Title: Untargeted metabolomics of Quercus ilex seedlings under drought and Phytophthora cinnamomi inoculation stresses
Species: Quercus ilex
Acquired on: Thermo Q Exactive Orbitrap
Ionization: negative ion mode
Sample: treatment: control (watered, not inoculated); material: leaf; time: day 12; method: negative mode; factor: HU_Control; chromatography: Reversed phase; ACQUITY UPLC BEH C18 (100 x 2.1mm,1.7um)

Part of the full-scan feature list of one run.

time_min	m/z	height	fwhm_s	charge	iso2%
10.69	100.934	2.7e7	2	-	-
10.72	113.989	9.2e6	1	-	-
10.73	96.969	2.2e7	2	-	-
10.74	293.179	1.7e7	3	1	4
10.77	96.969	2.1e7	3	-	-
10.80	113.989	1.0e7	4	-	-
10.81	174.956	2.1e7	10	-	-
10.83	96.969	2.2e7	4	-	-
10.83	174.956	2.0e7	3	-	-
10.85	130.944	1.7e7	3	-	-
10.88	113.989	8.7e6	5	-	-
10.89	130.944	1.7e7	3	-	-
10.92	96.969	2.3e7	2	-	-
10.92	174.956	2.1e7	3	-	-
10.94	130.944	1.6e7	4	1	-
10.96	100.933	2.9e7	16	-	-
10.96	174.956	2.2e7	5	-	-
10.97	96.969	2.3e7	2	-	-
10.97	113.989	8.3e6	2	-	-
10.99	100.934	2.7e7	2	-	-
11.02	113.989	8.5e6	4	-	-
11.03	174.956	2.1e7	4	-	-
11.06	96.969	2.4e7	6	-	-
11.07	130.944	1.6e7	3	-	-
11.09	339.199	8.0e6	6	1	4
11.09	96.969	2.4e7	4	-	-
11.09	113.989	8.3e6	2	-	-
11.10	174.956	2.1e7	2	-	-
11.17	100.934	2.5e7	2	-	-
11.18	96.969	2.5e7	3	-	-
11.18	130.944	1.5e7	3	-	-
11.19	130.944	1.5e7	2	-	-
11.21	174.956	2.2e7	6	-	-
11.22	96.969	2.4e7	3	-	-
11.24	174.956	2.3e7	2	-	-
11.24	130.944	1.4e7	2	-	-
11.26	96.969	2.6e7	7	-	-
11.28	130.944	1.4e7	2	-	-
11.30	509.288	8.4e6	3	1	5
11.32	100.934	2.5e7	2	-	-
11.32	130.944	1.5e7	2	-	-
11.33	174.956	2.3e7	5	-	-
11.33	180.973	2.0e7	147	-	-
11.35	130.944	1.5e7	5	-	-
11.43	130.944	1.2e7	1	-	-
11.45	130.944	1.3e7	2	-	-
11.53	96.969	3.0e7	13	-	-
11.55	174.956	2.4e7	10	-	-
11.58	130.944	1.3e7	8	-	-
11.60	316.948	1.8e7	161	-	-
11.63	130.944	1.3e7	3	-	-
11.68	130.944	1.2e7	5	-	-
11.70	174.956	2.3e7	3	-	-
11.73	174.956	2.5e7	24	-	-
11.77	100.933	2.2e7	98	-	-
11.77	130.944	1.2e7	2	-	-
11.81	130.944	1.2e7	3	1	-
11.91	130.944	1.2e7	2	-	-
11.96	130.944	1.1e7	3	-	-
11.98	96.970	3.5e7	1	-	-
12.07	96.970	3.3e7	1	-	-
12.09	130.944	1.2e7	8	-	-
12.13	113.989	8.3e6	10	-	-
12.16	130.944	1.3e7	8	-	-
12.16	113.989	8.1e6	3	-	-
12.17	96.970	3.5e7	2	-	-
12.17	174.956	2.4e7	11	-	-
12.26	96.970	3.8e7	2	-	-
12.31	174.956	2.4e7	5	-	-
12.31	130.944	1.1e7	2	-	-
12.31	113.989	8.3e6	9	-	-
12.33	130.944	1.0e7	2	-	-
12.36	113.989	8.6e6	2	-	-
12.37	130.944	1.0e7	2	1	-
12.38	96.970	3.9e7	1	-	-
12.40	130.944	1.0e7	5	-	-
12.40	113.989	8.7e6	5	-	-
12.54	113.989	8.6e6	1	-	-
12.59	113.989	9.0e6	3	-	-
12.63	174.956	2.3e7	16	-	-
12.64	113.989	9.2e6	4	-	-
12.66	96.970	4.5e7	5	-	-
12.66	232.944	9.5e6	129	-	-
12.67	130.944	9.4e6	23	-	-
12.69	180.973	2.4e7	100	-	-
12.70	254.926	1.1e7	122	1	-
12.70	322.913	8.6e6	118	-	-
12.72	96.969	4.5e7	6	-	-
12.72	164.957	2.3e7	143	-	-
12.77	96.970	4.3e7	2	-	-
12.78	158.978	8.7e6	95	1	2
12.82	96.970	4.2e7	1	-	-
13.00	96.970	4.5e7	1	-	-
13.01	96.969	4.9e7	3	-	-
13.04	113.989	9.7e6	23	-	-
13.07	310.931	8.9e6	156	1	-
13.08	110.976	9.2e6	10	-	-
13.11	242.943	1.4e7	157	1	2
13.11	96.969	5.2e7	2	-	-
13.13	174.956	4.1e7	14	-	-
